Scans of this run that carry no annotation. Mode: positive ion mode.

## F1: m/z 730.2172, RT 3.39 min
mass:59.0618, i:999
mass:277.2109, i:541

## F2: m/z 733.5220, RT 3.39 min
mass:133.0853, i:143
mass:177.1113, i:111
mass:277.2160, i:115
mass:390.3457, i:97
mass:491.2845, i:135
mass:492.2882, i:156
mass:603.4080, i:342
mass:604.4124, i:999
mass:715.5288, i:148
mass:716.5374, i:852

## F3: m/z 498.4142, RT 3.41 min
mass:165.0916, i:87
mass:271.1544, i:685
mass:327.2134, i:535
mass:369.2526, i:227
mass:369.2689, i:350
mass:383.2946, i:99
mass:425.3274, i:169
mass:481.3741, i:143
mass:481.4165, i:148
mass:498.4180, i:999

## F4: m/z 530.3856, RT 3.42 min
mass:179.0618, i:63
mass:269.1822, i:154
mass:273.2204, i:446
mass:488.3590, i:52
mass:521.8679, i:54
mass:528.7372, i:216
mass:530.3831, i:999

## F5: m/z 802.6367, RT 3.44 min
mass:88.1144, i:56
mass:132.1358, i:111
mass:184.0682, i:25
mass:802.6335, i:999

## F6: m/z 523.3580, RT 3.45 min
mass:87.0454, i:80
mass:121.0652, i:47
mass:523.3649, i:999

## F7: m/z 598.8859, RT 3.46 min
mass:122.0701, i:44
mass:147.0744, i:45
mass:165.0884, i:68
mass:233.1929, i:32
mass:234.1940, i:40
mass:261.2183, i:34
mass:277.2119, i:53
mass:278.2233, i:97
mass:477.7905, i:35
mass:598.8912, i:999

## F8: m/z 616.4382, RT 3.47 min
mass:165.0898, i:413
mass:210.1196, i:466
mass:235.1237, i:493
mass:316.1754, i:429
mass:384.2779, i:631
mass:428.3061, i:999
mass:469.2891, i:523
mass:486.3109, i:710
mass:487.3036, i:799
mass:580.4310, i:581

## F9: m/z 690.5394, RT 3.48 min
mass:133.0861, i:22
mass:278.2194, i:20
mass:448.2593, i:49
mass:449.2633, i:42
mass:559.3835, i:18
mass:560.3875, i:94
mass:561.3904, i:199
mass:672.5125, i:21
mass:673.5149, i:163
mass:690.5421, i:999

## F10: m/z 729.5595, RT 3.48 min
mass:59.0622, i:16
mass:102.1279, i:12
mass:455.2278, i:13
mass:673.4238, i:17
mass:729.5629, i:999

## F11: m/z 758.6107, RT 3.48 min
mass:86.0998, i:7
mass:88.1117, i:62
mass:132.1405, i:27
mass:165.0965, i:13
mass:184.0713, i:38
mass:219.1679, i:7
mass:559.3796, i:17
mass:758.6111, i:999

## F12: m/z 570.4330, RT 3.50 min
mass:121.0626, i:21
mass:209.1192, i:20
mass:233.1886, i:23
mass:271.1586, i:26
mass:311.1476, i:54
mass:329.1584, i:130
mass:423.2745, i:175
mass:441.2809, i:64
mass:535.4064, i:65
mass:570.4380, i:999

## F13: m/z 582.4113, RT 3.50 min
mass:57.0730, i:267
mass:121.0634, i:279
mass:163.1031, i:211
mass:205.0665, i:197
mass:209.1209, i:239
mass:233.1933, i:309
mass:277.2156, i:695
mass:278.2202, i:241
mass:461.2443, i:276
mass:565.2493, i:999

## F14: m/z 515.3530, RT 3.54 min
mass:57.0744, i:38
mass:89.0609, i:24
mass:515.3508, i:999

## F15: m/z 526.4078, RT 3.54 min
mass:103.0402, i:21
mass:121.0642, i:15
mass:147.0630, i:44
mass:165.0917, i:23
mass:267.1222, i:196
mass:285.1294, i:99
mass:379.2461, i:304
mass:491.3605, i:45
mass:491.3954, i:30
mass:526.4100, i:999

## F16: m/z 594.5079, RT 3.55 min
mass:57.0716, i:52
mass:89.0566, i:172
mass:100.1135, i:114
mass:177.1064, i:303
mass:277.2151, i:227
mass:577.4114, i:109
mass:594.5060, i:999

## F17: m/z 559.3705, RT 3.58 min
mass:57.0719, i:31
mass:121.0641, i:24
mass:165.0916, i:47
mass:205.0666, i:21
mass:209.1207, i:19
mass:233.1901, i:47
mass:277.2122, i:37
mass:381.7440, i:24
mass:430.3165, i:21
mass:559.3719, i:999

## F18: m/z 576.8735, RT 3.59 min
mass:89.0612, i:82
mass:121.0660, i:111
mass:133.0861, i:124
mass:165.0900, i:84
mass:209.1169, i:86
mass:233.1926, i:237
mass:277.2201, i:396
mass:447.2650, i:294
mass:559.3849, i:918
mass:576.8743, i:999

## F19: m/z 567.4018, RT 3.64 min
mass:57.0758, i:9
mass:89.0606, i:11
mass:121.0691, i:52
mass:133.0835, i:27
mass:193.1263, i:17
mass:233.1904, i:88
mass:277.2136, i:50
mass:277.2252, i:30
mass:321.2435, i:21
mass:567.4010, i:999

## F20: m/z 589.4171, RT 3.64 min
mass:57.0721, i:29
mass:121.0610, i:8
mass:131.0697, i:24
mass:163.1145, i:27
mass:209.1131, i:10
mass:233.1863, i:130
mass:277.2069, i:24
mass:277.2144, i:65
mass:321.2485, i:64
mass:589.4209, i:999

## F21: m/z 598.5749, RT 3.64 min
mass:165.0873, i:74
mass:359.2005, i:220
mass:405.3708, i:999
mass:471.3192, i:31
mass:471.3345, i:63
mass:477.7867, i:95
mass:538.2772, i:34
mass:545.3901, i:34
mass:581.3806, i:35
mass:581.4130, i:209

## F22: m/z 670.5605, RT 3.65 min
mass:88.1127, i:126
mass:329.1007, i:13
mass:365.2320, i:12
mass:541.1381, i:10
mass:541.1651, i:20
mass:597.2219, i:52
mass:653.2823, i:201
mass:653.3528, i:13
mass:670.5576, i:999

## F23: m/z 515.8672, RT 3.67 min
mass:57.0729, i:361
mass:121.0648, i:450
mass:145.0915, i:82
mass:159.0823, i:258
mass:165.0891, i:88
mass:193.1167, i:189
mass:233.1895, i:989
mass:277.2213, i:227
mass:335.2032, i:999
mass:386.2765, i:134

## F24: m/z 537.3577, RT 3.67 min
mass:57.0735, i:599
mass:163.1228, i:238
mass:165.0900, i:240
mass:233.1925, i:428
mass:277.2167, i:999

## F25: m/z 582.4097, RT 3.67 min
mass:88.1136, i:21
mass:133.0885, i:17
mass:135.0808, i:60
mass:177.1107, i:20
mass:277.2112, i:18
mass:565.2444, i:70
mass:576.4068, i:53
mass:582.4080, i:999

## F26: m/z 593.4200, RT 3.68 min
mass:100.1109, i:999
mass:100.1183, i:461
mass:233.1811, i:235

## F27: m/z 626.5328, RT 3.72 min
mass:88.0748, i:6
mass:88.1126, i:248
mass:626.5333, i:999

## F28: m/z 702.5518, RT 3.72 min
mass:165.0875, i:19
mass:291.2309, i:33
mass:403.2400, i:12
mass:447.2631, i:35
mass:467.3304, i:14
mass:559.3796, i:132
mass:573.4030, i:121
mass:582.3090, i:10
mass:685.5203, i:120
mass:702.5499, i:999

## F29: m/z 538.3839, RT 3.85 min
mass:57.0745, i:23
mass:88.0789, i:112
mass:88.1144, i:105
mass:281.0516, i:25
mass:538.3802, i:999

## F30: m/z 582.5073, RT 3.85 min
mass:57.0734, i:9
mass:88.0748, i:29
mass:88.1121, i:332
mass:582.5068, i:999

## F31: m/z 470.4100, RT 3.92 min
mass:121.0654, i:54
mass:122.0666, i:35
mass:165.0926, i:55
mass:166.0934, i:60
mass:227.1288, i:214
mass:228.1308, i:375
mass:229.1329, i:228
mass:340.2590, i:78
mass:341.2649, i:90
mass:470.4130, i:999

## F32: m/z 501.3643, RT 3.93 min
mass:501.3674, i:999

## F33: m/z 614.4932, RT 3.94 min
mass:100.1105, i:209
mass:177.1139, i:463
mass:209.1205, i:201
mass:233.1887, i:213
mass:359.1938, i:363
mass:359.2055, i:999
mass:471.3397, i:982
mass:485.3375, i:613
mass:485.3654, i:230
mass:597.4547, i:875

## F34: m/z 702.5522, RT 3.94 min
mass:100.1122, i:141
mass:559.3801, i:999
mass:685.5154, i:369

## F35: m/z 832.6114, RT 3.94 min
mass:71.0849, i:6
mass:101.0564, i:20
mass:184.0754, i:14
mass:237.1435, i:8
mass:277.2254, i:26
mass:691.5244, i:19
mass:823.9858, i:20
mass:832.6191, i:999

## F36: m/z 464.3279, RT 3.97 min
mass:57.0692, i:18
mass:119.0850, i:26
mass:175.0962, i:36
mass:233.1884, i:66
mass:259.1974, i:29
mass:275.2014, i:20
mass:277.2155, i:99
mass:311.1471, i:21
mass:423.2699, i:12
mass:464.3289, i:999

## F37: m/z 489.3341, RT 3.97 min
mass:209.1130, i:37
mass:278.2148, i:14
mass:360.2111, i:113
mass:472.3332, i:318
mass:489.3411, i:999

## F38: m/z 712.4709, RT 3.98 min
mass:133.0898, i:46
mass:184.0723, i:147
mass:184.0857, i:76
mass:590.3900, i:39
mass:698.4235, i:42
mass:712.4805, i:999

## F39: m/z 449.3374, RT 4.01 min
mass:59.0642, i:27
mass:449.3365, i:999

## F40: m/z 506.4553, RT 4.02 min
mass:55.0572, i:16
mass:83.0861, i:36
mass:100.1137, i:418
mass:446.3057, i:21
mass:506.4580, i:999

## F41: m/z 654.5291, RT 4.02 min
mass:57.0745, i:62
mass:88.1139, i:113
mass:135.0891, i:48
mass:184.0679, i:42
mass:211.1780, i:60
mass:277.2071, i:69
mass:525.1834, i:130
mass:581.2228, i:50
mass:581.2486, i:490
mass:637.3074, i:999

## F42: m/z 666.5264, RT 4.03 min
mass:100.1138, i:96
mass:121.0674, i:10
mass:133.0845, i:10
mass:234.1854, i:53
mass:278.2197, i:182
mass:649.4326, i:245
mass:649.4747, i:156
mass:666.5319, i:999

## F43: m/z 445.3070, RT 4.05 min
mass:316.1876, i:141
mass:428.3127, i:22
mass:445.3110, i:999

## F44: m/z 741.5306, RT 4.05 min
mass:89.0571, i:26
mass:133.0799, i:42
mass:600.2625, i:22
mass:733.0079, i:147
mass:733.0419, i:73
mass:741.5270, i:999

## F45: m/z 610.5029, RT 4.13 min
mass:88.1135, i:257
mass:99.0449, i:120
mass:147.0776, i:136
mass:165.0880, i:185
mass:184.0740, i:272
mass:211.1681, i:253
mass:277.2162, i:400
mass:335.1780, i:117
mass:481.3133, i:158
mass:593.2834, i:999

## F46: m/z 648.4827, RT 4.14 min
mass:133.0900, i:21
mass:213.0942, i:21
mass:325.2130, i:86
mass:407.2101, i:29
mass:437.3456, i:53
mass:519.3320, i:58
mass:519.3511, i:25
mass:588.2868, i:27
mass:631.4503, i:311
mass:648.4797, i:999

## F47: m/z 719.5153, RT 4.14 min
mass:57.0759, i:14
mass:89.0629, i:51
mass:133.0845, i:48
mass:147.0801, i:7
mass:568.3416, i:57
mass:654.9475, i:76
mass:702.3741, i:32
mass:702.5611, i:63
mass:711.0107, i:167
mass:719.5155, i:999

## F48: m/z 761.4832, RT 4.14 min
mass:179.1048, i:43
mass:203.1432, i:21
mass:219.1733, i:875
mass:617.4307, i:20
mass:618.4240, i:20
mass:688.3946, i:45
mass:744.4605, i:97
mass:744.5726, i:23
mass:744.5907, i:21
mass:761.4880, i:999

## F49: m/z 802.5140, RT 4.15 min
mass:59.0626, i:328
mass:89.0617, i:73
mass:184.0689, i:395
mass:661.4727, i:999
mass:784.5373, i:544
mass:799.9412, i:330

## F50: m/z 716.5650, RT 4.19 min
mass:133.0853, i:27
mass:149.0947, i:13
mass:277.2158, i:15
mass:291.2303, i:30
mass:417.3747, i:44
mass:447.2554, i:24
mass:573.4037, i:101
mass:699.3752, i:40
mass:699.5359, i:174
mass:716.5637, i:999

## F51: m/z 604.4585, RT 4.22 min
mass:119.0489, i:27
mass:213.0914, i:37
mass:325.2089, i:31
mass:363.1787, i:105
mass:475.3044, i:166
mass:587.3945, i:31
mass:587.4188, i:138
mass:587.4387, i:171
mass:602.5403, i:21
mass:604.4559, i:999

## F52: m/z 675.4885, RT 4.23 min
mass:89.0603, i:17
mass:133.0851, i:21
mass:349.2100, i:17
mass:602.4156, i:45
mass:610.9048, i:114
mass:658.4838, i:177
mass:666.9570, i:48
mass:666.9861, i:95
mass:667.4929, i:119
mass:675.4968, i:999

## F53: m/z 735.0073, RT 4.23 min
mass:57.0720, i:24
mass:121.0638, i:28
mass:135.0437, i:27
mass:179.0690, i:49
mass:233.1926, i:27
mass:277.2145, i:71
mass:291.1965, i:122
mass:321.2432, i:24
mass:605.3755, i:34
mass:735.0056, i:999

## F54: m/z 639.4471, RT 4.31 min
mass:121.0647, i:24
mass:147.0773, i:20
mass:207.1419, i:8
mass:219.1710, i:51
mass:233.1893, i:8
mass:321.2433, i:19
mass:639.4430, i:999

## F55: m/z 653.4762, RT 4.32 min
mass:177.1160, i:38
mass:239.1443, i:24
mass:391.1067, i:37
mass:447.1704, i:67
mass:532.8337, i:51
mass:588.8960, i:90
mass:644.9617, i:189
mass:645.4592, i:40
mass:645.4933, i:24
mass:653.4756, i:999

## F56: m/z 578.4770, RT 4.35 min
mass:89.0636, i:36
mass:100.1126, i:217
mass:133.0869, i:39
mass:177.1118, i:103
mass:259.2064, i:47
mass:277.2142, i:96
mass:278.2215, i:97
mass:561.3651, i:149
mass:561.3887, i:414
mass:578.4738, i:999

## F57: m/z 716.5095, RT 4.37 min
mass:57.0705, i:57
mass:275.2281, i:189
mass:291.2376, i:324
mass:417.3788, i:232
mass:569.3381, i:181
mass:573.3984, i:999
mass:681.5039, i:99
mass:699.5326, i:752
mass:699.5566, i:602
mass:716.5128, i:602

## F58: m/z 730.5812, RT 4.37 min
mass:133.0873, i:25
mass:447.2551, i:50
mass:559.3728, i:30
mass:559.3986, i:21
mass:601.4070, i:40
mass:601.4348, i:58
mass:713.5336, i:43
mass:713.5800, i:62
mass:721.4841, i:19
mass:730.5817, i:999

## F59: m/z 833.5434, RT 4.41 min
mass:163.1140, i:11
mass:219.1726, i:119
mass:362.1626, i:34
mass:524.2835, i:31
mass:648.4457, i:91
mass:704.4059, i:142
mass:760.4371, i:74
mass:833.5341, i:999

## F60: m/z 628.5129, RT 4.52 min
mass:57.0759, i:15
mass:89.0546, i:28
mass:133.0851, i:38
mass:184.0721, i:20
mass:277.2146, i:42
mass:359.1989, i:119
mass:359.2243, i:9
mass:485.3416, i:378
mass:611.4878, i:313
mass:628.5038, i:999

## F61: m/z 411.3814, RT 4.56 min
mass:81.0718, i:25
mass:109.1021, i:382
mass:127.1128, i:159
mass:393.3764, i:167
mass:411.3873, i:999

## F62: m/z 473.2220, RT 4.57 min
mass:147.0187, i:82
mass:147.1141, i:38
mass:165.0286, i:40
mass:210.9925, i:34
mass:229.0023, i:51
mass:305.0370, i:39
mass:361.0981, i:106
mass:415.8254, i:38
mass:417.1582, i:999
mass:473.2218, i:525

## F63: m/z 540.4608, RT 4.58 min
mass:89.0579, i:44
mass:121.0601, i:190
mass:227.1180, i:69
mass:271.1526, i:190
mass:397.2999, i:758
mass:523.4333, i:343
mass:523.4547, i:158
mass:540.4622, i:999

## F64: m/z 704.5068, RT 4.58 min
mass:277.2209, i:30
mass:281.0883, i:30
mass:287.2003, i:31
mass:315.1720, i:48
mass:427.3119, i:42
mass:605.3145, i:655
mass:643.2710, i:46
mass:643.2991, i:52
mass:644.2918, i:999
mass:704.5011, i:343

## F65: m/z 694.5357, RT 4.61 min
mass:74.0983, i:237
mass:279.1206, i:28
mass:279.2231, i:21
mass:335.1833, i:38
mass:337.2329, i:30
mass:509.1859, i:79
mass:565.2650, i:79
mass:579.5331, i:475
mass:621.3116, i:999

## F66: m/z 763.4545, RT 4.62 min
mass:143.1174, i:43
mass:143.1538, i:999
mass:277.2199, i:27
mass:371.2444, i:24
mass:703.2985, i:265
mass:763.4615, i:561

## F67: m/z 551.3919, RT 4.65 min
mass:87.0435, i:65
mass:551.3893, i:999

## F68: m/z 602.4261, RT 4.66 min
mass:57.0716, i:21
mass:87.0455, i:9
mass:121.0645, i:15
mass:189.0746, i:13
mass:209.1078, i:19
mass:277.2131, i:51
mass:277.2245, i:11
mass:453.7635, i:45
mass:602.4260, i:999

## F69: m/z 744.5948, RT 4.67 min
mass:221.1401, i:26
mass:445.4161, i:42
mass:447.2622, i:67
mass:559.3827, i:110
mass:615.4473, i:75
mass:621.3044, i:104
mass:622.3201, i:152
mass:643.3033, i:197
mass:727.5638, i:125
mass:744.5992, i:999

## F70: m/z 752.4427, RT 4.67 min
mass:86.0992, i:70
mass:132.1382, i:916
mass:175.0938, i:89
mass:177.1127, i:138
mass:233.1896, i:145
mass:259.1967, i:139
mass:277.2166, i:140
mass:647.4321, i:73
mass:735.4910, i:683
mass:752.4438, i:999

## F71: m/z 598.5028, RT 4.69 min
mass:57.0752, i:44
mass:121.0669, i:63
mass:165.0899, i:74
mass:315.1777, i:145
mass:427.3026, i:355
mass:581.4794, i:243
mass:598.5069, i:999

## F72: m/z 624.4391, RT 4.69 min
mass:223.0511, i:103
mass:281.1191, i:93
mass:337.1825, i:99
mass:455.1273, i:272
mass:456.1306, i:197
mass:511.1938, i:428
mass:512.1954, i:934
mass:567.2594, i:174
mass:568.2570, i:743
mass:624.4393, i:999

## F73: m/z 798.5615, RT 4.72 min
mass:184.0724, i:156
mass:519.4031, i:36
mass:657.5100, i:34
mass:780.5533, i:558
mass:798.5574, i:999

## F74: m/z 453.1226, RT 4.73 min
mass:128.0619, i:33
mass:205.0383, i:125
mass:223.0573, i:130
mass:397.0556, i:319
mass:453.1284, i:999

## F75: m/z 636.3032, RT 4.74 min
mass:277.2144, i:29
mass:453.1260, i:111
mass:509.1794, i:118
mass:565.2438, i:599
mass:619.2911, i:130
mass:621.3079, i:999

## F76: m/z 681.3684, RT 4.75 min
mass:223.0515, i:35
mass:271.2041, i:33
mass:279.1138, i:50
mass:335.1767, i:63
mass:453.1218, i:79
mass:509.1848, i:300
mass:565.2473, i:228
mass:621.3094, i:999
mass:681.3682, i:40

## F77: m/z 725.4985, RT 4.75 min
mass:102.1280, i:28
mass:512.1971, i:10
mass:622.2998, i:20
mass:623.3115, i:15
mass:624.3227, i:18
mass:643.2900, i:454
mass:684.2180, i:17
mass:684.2429, i:13
mass:725.4882, i:999

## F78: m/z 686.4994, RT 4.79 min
mass:277.2208, i:16
mass:557.3437, i:13
mass:625.3438, i:19
mass:626.3170, i:288
mass:644.2955, i:128
mass:645.2959, i:434
mass:686.5001, i:999

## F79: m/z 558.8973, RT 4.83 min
mass:57.0727, i:24
mass:121.0648, i:71
mass:147.0765, i:25
mass:209.1079, i:20
mass:233.1866, i:16
mass:277.2294, i:23
mass:333.2867, i:31
mass:465.7783, i:96
mass:511.3210, i:31
mass:558.9016, i:999

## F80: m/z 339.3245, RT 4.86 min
mass:98.9777, i:358
mass:99.1132, i:72
mass:102.1281, i:146
mass:158.9993, i:999
mass:218.9241, i:107
mass:219.0599, i:320
mass:256.9637, i:115
mass:267.2712, i:118

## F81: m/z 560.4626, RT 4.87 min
mass:100.1159, i:307
mass:277.2160, i:255
mass:431.2658, i:159
mass:560.4662, i:999

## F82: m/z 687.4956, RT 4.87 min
mass:100.1103, i:49
mass:627.2908, i:119
mass:627.3177, i:999
mass:676.5071, i:64

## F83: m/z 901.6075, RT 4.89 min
mass:395.3086, i:29
mass:623.5125, i:171
mass:624.5096, i:492
mass:641.5143, i:178
mass:735.4507, i:20
mass:884.5169, i:43
mass:901.6052, i:999

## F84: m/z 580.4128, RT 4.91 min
mass:580.4123, i:999
mass:580.4300, i:377
mass:580.4567, i:116
mass:580.4937, i:154

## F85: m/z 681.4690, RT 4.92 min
mass:279.1133, i:21
mass:509.1805, i:99
mass:535.2304, i:31
mass:565.2460, i:207
mass:591.3033, i:36
mass:621.3101, i:999
mass:681.4699, i:575

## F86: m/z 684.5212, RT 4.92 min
mass:55.0576, i:8
mass:59.0620, i:23
mass:83.0815, i:11
mass:100.1115, i:56
mass:393.2657, i:15
mass:467.3722, i:18
mass:643.2911, i:228
mass:682.3121, i:15
mass:684.5175, i:999

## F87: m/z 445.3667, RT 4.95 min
mass:166.0913, i:41
mass:289.3114, i:108
mass:316.1787, i:113
mass:341.0227, i:234
mass:427.3534, i:197
mass:428.3064, i:999
mass:445.3725, i:535

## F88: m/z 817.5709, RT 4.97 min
mass:163.1129, i:161
mass:179.1063, i:29
mass:219.1732, i:999
mass:470.2296, i:71
mass:576.2697, i:359
mass:632.3337, i:582
mass:688.3948, i:358
mass:688.4459, i:24
mass:800.5358, i:46
mass:814.9304, i:28

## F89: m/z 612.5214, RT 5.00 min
mass:121.0679, i:71
mass:277.2079, i:21
mass:315.1738, i:34
mass:315.1855, i:69
mass:427.3056, i:80
mass:483.3835, i:85
mass:595.5029, i:157
mass:612.5165, i:999

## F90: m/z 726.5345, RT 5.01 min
mass:88.1126, i:519
mass:184.0695, i:999
mass:585.4786, i:668
mass:724.1971, i:248

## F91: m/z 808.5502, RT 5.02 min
mass:184.0731, i:71
mass:233.1968, i:21
mass:297.1711, i:12
mass:623.4933, i:111
mass:623.5128, i:239
mass:649.5159, i:83
mass:649.5477, i:26
mass:667.5541, i:45
mass:790.5836, i:29
mass:808.5515, i:999

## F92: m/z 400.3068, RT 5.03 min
mass:88.1115, i:57
mass:121.0668, i:67
mass:165.0869, i:39
mass:209.1217, i:58
mass:271.1510, i:677
mass:383.2734, i:999
mass:400.3072, i:678

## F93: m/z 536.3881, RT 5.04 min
mass:147.0679, i:56
mass:147.0808, i:19
mass:277.2133, i:51
mass:281.0522, i:51
mass:536.3936, i:999

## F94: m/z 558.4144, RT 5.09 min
mass:121.0630, i:34
mass:121.0704, i:7
mass:135.0426, i:10
mass:165.0905, i:124
mass:165.0991, i:23
mass:179.0705, i:74
mass:277.2103, i:22
mass:291.1918, i:15
mass:317.1406, i:220
mass:558.4172, i:999

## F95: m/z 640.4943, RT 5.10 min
mass:100.1154, i:166
mass:224.0544, i:88
mass:454.1340, i:62
mass:455.1407, i:83
mass:511.2130, i:88
mass:567.2424, i:46
mass:605.4922, i:48
mass:623.3087, i:546
mass:623.3410, i:188
mass:640.4933, i:999

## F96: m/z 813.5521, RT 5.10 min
mass:297.1785, i:23
mass:624.5184, i:148
mass:813.5518, i:999

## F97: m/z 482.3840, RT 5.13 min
mass:100.1135, i:126
mass:482.3827, i:999

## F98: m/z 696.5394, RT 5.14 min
mass:253.2195, i:29
mass:581.5400, i:232
mass:696.5419, i:999

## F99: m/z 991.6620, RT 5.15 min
mass:931.5019, i:185
mass:931.5418, i:99
mass:991.6663, i:999

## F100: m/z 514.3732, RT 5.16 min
mass:88.1062, i:26
mass:88.1161, i:51
mass:100.1124, i:288
mass:415.2071, i:168
mass:514.3710, i:999

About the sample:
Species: Rattus norvegicus
Study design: Rats selectively bred for low (LCR) or high (HCR) running capacity were sampled at rest or after 10 minutes of exercise. Mitochondria isolated from gastrocnemius muscle were profiled by lipidomics-style LC-MS. The design compares exercise versus rest and the two lines.
Strain: low capacity runner (LCR)
Material: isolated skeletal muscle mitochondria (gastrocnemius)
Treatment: 10 minutes exercise
Method: positive mode
Title: Metabolomics Workbench ST000671 - GNPS - LCR/HCR rat mitochondrial study
MassIVE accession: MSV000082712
